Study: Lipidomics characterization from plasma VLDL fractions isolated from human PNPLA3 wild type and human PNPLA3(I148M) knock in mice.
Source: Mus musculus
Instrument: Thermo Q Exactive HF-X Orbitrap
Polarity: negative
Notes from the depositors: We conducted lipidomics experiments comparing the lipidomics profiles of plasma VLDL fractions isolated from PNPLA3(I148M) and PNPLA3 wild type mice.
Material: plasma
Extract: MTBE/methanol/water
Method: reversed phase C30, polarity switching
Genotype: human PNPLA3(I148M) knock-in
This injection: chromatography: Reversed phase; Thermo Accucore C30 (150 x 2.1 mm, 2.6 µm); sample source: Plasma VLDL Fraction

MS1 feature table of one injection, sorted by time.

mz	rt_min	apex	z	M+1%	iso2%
249.9637	10.31	8.2e4	-	-	-
500.9066	10.31	6.0e4	-	-	-
311.1691	10.32	9.1e4	-	-	-
253.1450	10.32	7.9e4	-	-	-
250.9805	10.34	8.8e4	-	-	-
248.8259	10.34	8.4e4	-	-	-
301.5243	10.34	6.6e4	-	-	-
248.9370	10.37	1.2e5	-	-	-
249.1172	10.37	8.8e4	-	-	-
325.1847	10.37	7.1e4	-	-	-
243.0604	10.37	7.0e4	-	-	-
280.0898	10.37	6.6e4	-	-	-
353.9549	10.38	7.4e4	-	-	-
372.1275	10.46	8.0e4	-	-	-
362.9416	10.46	7.4e4	-	-	-
384.9485	10.46	7.3e4	-	-	-
249.2141	10.47	1.0e5	-	-	-
242.1765	10.47	7.4e4	-	-	-
230.0416	10.47	6.8e4	-	-	-
249.0099	10.49	1.4e5	-	-	-
346.9973	10.49	7.7e4	-	-	-
824.5455	10.49	7.5e4	-	-	-
248.9067	10.50	1.9e5	-	-	-
280.0902	10.50	8.6e4	-	-	-
267.0680	10.50	8.4e4	-	-	-
764.5520	10.53	1.4e5	-	-	-
248.8291	10.53	1.0e5	-	-	-
224.9686	10.55	1.4e5	-	-	-
848.5460	10.55	1.3e5	-	-	-
652.8284	10.55	8.8e4	-	-	-
325.1843	10.55	7.2e4	-	-	-
642.8073	10.55	7.2e4	-	-	-
248.7295	10.58	1.2e5	-	-	-
838.9484	10.58	9.5e4	-	-	-
634.8811	10.58	6.7e4	-	-	-
624.8594	10.59	8.9e4	-	-	-
472.9360	10.61	6.9e4	-	-	-
287.0691	10.61	6.2e4	-	-	-
610.8428	10.62	9.8e4	-	-	-
304.9142	10.62	7.5e4	-	-	-
844.9478	10.63	6.8e4	-	-	-
303.9141	10.65	1.1e5	-	-	-
396.8917	10.66	6.3e4	-	-	-
582.8826	10.66	6.3e4	-	-	-
582.9088	10.68	8.3e4	-	-	-
236.9297	10.69	1.2e5	-	-	-
458.8944	10.71	6.5e4	-	-	-
248.9366	10.72	1.4e5	-	-	-
727.6007	10.72	8.5e4	-	-	-
616.8711	10.74	6.6e4	-	-	-
237.0757	10.75	9.3e4	-	-	-
466.9446	10.75	7.8e4	-	-	-
735.5826	10.75	6.7e4	-	-	-
231.0486	10.77	6.6e4	-	-	-
500.9064	10.78	8.2e4	-	-	-
249.1187	10.80	1.1e5	-	-	-
550.9452	10.80	7.7e4	-	-	-
552.9425	10.80	7.2e4	-	-	-
250.1607	10.81	9.7e4	-	-	-
726.6460	10.81	8.1e4	-	-	-
207.9309	10.83	2.5e5	-	-	-
250.9806	10.83	1.5e5	-	-	-
301.5245	10.83	6.7e4	-	-	-
224.9660	10.89	1.4e5	-	-	-
367.1353	10.89	7.7e4	-	-	-
249.0097	10.90	1.4e5	-	-	-
294.9539	10.90	8.3e4	-	-	-
640.8096	10.90	8.1e4	-	-	-
874.5620	10.93	2.0e5	-	-	-
245.9889	10.93	6.6e4	-	-	-
396.8916	10.94	7.9e4	-	-	-
824.5464	10.96	1.3e5	1	68	-
249.9638	10.96	1.1e5	-	-	-
362.9416	10.96	6.5e4	-	-	-
492.8560	10.96	6.5e4	-	-	-
875.5648	10.97	1.3e5	-	-	-
726.6454	10.97	8.0e4	-	-	-
838.9490	10.97	7.4e4	-	-	-
219.0984	10.97	6.0e4	-	-	-
425.4003	10.99	7.9e4	-	-	-
774.5307	10.99	7.5e4	-	-	-
331.9731	11.00	1.1e5	-	-	-
301.5257	11.00	6.3e4	-	-	-
225.8970	11.02	1.1e5	-	-	-
357.1168	11.02	6.5e4	-	-	-
236.9298	11.03	1.1e5	-	-	-
756.9457	11.03	7.2e4	-	-	-
250.9807	11.05	9.8e4	-	-	-
582.9092	11.05	6.8e4	-	-	-
249.9638	11.06	7.5e4	-	-	-
353.9548	11.09	9.8e4	-	-	-
367.1348	11.09	9.4e4	-	-	-
248.8301	11.12	9.7e4	-	-	-
346.9974	11.12	6.9e4	-	-	-
500.9065	11.14	7.4e4	-	-	-
248.9370	11.15	1.3e5	-	-	-
482.9577	11.15	9.5e4	-	-	-
278.1108	11.15	6.7e4	-	-	-
249.9638	11.16	8.3e4	-	-	-
372.1274	11.16	6.9e4	-	-	-
472.9360	11.16	6.5e4	-	-	-
573.8912	11.16	5.9e4	-	-	-
734.5547	11.18	1.1e5	-	-	-
325.1846	11.18	9.2e4	-	-	-
243.0604	11.18	8.9e4	-	-	-
756.9454	11.18	8.2e4	-	-	-
458.8943	11.18	7.5e4	-	-	-
602.8531	11.18	6.9e4	-	-	-
369.1032	11.18	6.7e4	-	-	-
224.9639	11.19	1.3e5	-	-	-
376.0680	11.19	8.1e4	-	-	-
249.0235	11.21	1.6e5	-	-	-
550.9449	11.21	9.6e4	-	-	-
330.1117	11.21	8.8e4	-	-	-
726.6453	11.21	8.3e4	-	-	-
733.5517	11.22	1.9e5	-	-	-
455.1517	11.22	6.1e4	-	-	-
357.1167	11.25	8.2e4	-	-	-
568.8929	11.27	1.0e5	-	-	-
848.5452	11.27	6.3e4	-	-	-
212.9106	11.28	2.1e5	-	-	-
552.9422	11.28	9.1e4	-	-	-
362.8759	11.28	6.9e4	-	-	-
249.9638	11.30	1.0e5	-	-	-
244.1139	11.31	1.0e5	-	-	-
642.8073	11.31	7.5e4	-	-	-
576.8824	11.31	7.0e4	-	-	-
582.9090	11.31	7.0e4	-	-	-
230.0414	11.34	7.5e4	-	-	-
500.9076	11.34	6.8e4	-	-	-
616.8695	11.34	6.3e4	-	-	-
778.5697	11.36	8.9e4	-	-	-
610.8426	11.36	7.9e4	-	-	-
453.4319	11.36	6.3e4	-	-	-
343.1241	11.37	1.3e5	-	-	-
548.8823	11.37	6.0e4	-	-	-
396.8914	11.39	7.2e4	-	-	-
658.8195	11.43	6.3e4	-	-	-
763.5619	11.44	6.8e4	-	-	-
500.9065	11.46	6.8e4	-	-	-
466.9448	11.46	6.6e4	-	-	-
353.9548	11.46	6.5e4	-	-	-
824.5469	11.47	2.5e5	1	61	-
369.8786	11.47	8.1e4	-	-	-
756.9453	11.47	6.7e4	-	-	-
259.9359	11.47	6.1e4	-	-	-
303.9141	11.47	5.9e4	-	-	-
248.9322	11.49	1.0e5	-	-	-
317.0967	11.49	7.3e4	-	-	-
376.0681	11.49	6.7e4	-	-	-
280.0899	11.50	7.8e4	-	-	-
624.8592	11.50	7.0e4	-	-	-
884.5381	11.53	1.5e5	-	-	-
357.1166	11.53	8.5e4	-	-	-
590.8976	11.55	7.2e4	-	-	-
726.6456	11.56	7.4e4	-	-	-
456.8977	11.56	6.8e4	-	-	-
883.5361	11.58	2.4e5	-	-	-
369.1031	11.58	6.1e4	-	-	-
212.9106	11.59	1.7e5	-	-	-
249.9639	11.59	8.4e4	-	-	-
346.9974	11.61	1.0e5	-	-	-
372.1275	11.61	9.9e4	-	-	-
300.0817	11.61	7.2e4	-	-	-
425.4007	11.61	6.9e4	-	-	-
287.0694	11.61	5.9e4	-	-	-
642.8073	11.62	6.3e4	-	-	-
833.5202	11.64	2.0e5	1	60	-
652.8290	11.67	9.3e4	-	-	-
838.9485	11.67	8.8e4	-	-	-
262.9896	11.67	7.8e4	-	-	-
458.8945	11.67	6.7e4	-	-	-
540.8578	11.68	8.2e4	-	-	-
443.1515	11.68	7.2e4	-	-	-
514.9214	11.68	5.9e4	-	-	-
224.9628	11.70	1.2e5	-	-	-
249.2140	11.70	8.0e4	-	-	-
287.0986	11.70	6.4e4	-	-	-
552.9424	11.71	7.8e4	-	-	-
248.9494	11.73	2.7e5	-	-	-
248.8297	11.73	1.1e5	-	-	-
859.5360	11.73	7.9e4	-	-	-
735.5825	11.73	7.8e4	-	-	-
403.0933	11.73	7.1e4	-	-	-
397.3691	11.73	6.7e4	-	-	-
287.0698	11.74	7.4e4	-	-	-
362.8763	11.74	6.5e4	-	-	-
224.9655	11.75	1.5e5	-	-	-
582.8820	11.75	6.7e4	-	-	-
384.9484	11.77	7.8e4	-	-	-
249.9635	11.77	7.7e4	-	-	-
249.1206	11.78	7.4e4	-	-	-
325.1845	11.81	7.1e4	-	-	-
200.9190	11.83	7.2e4	-	-	-
788.5459	11.87	1.5e5	1	44	-
735.5819	11.87	7.7e4	-	-	-
231.0484	11.87	7.1e4	-	-	-
250.9805	11.89	9.6e4	-	-	-
372.1272	11.89	8.1e4	-	-	-
357.1162	11.89	7.4e4	-	-	-
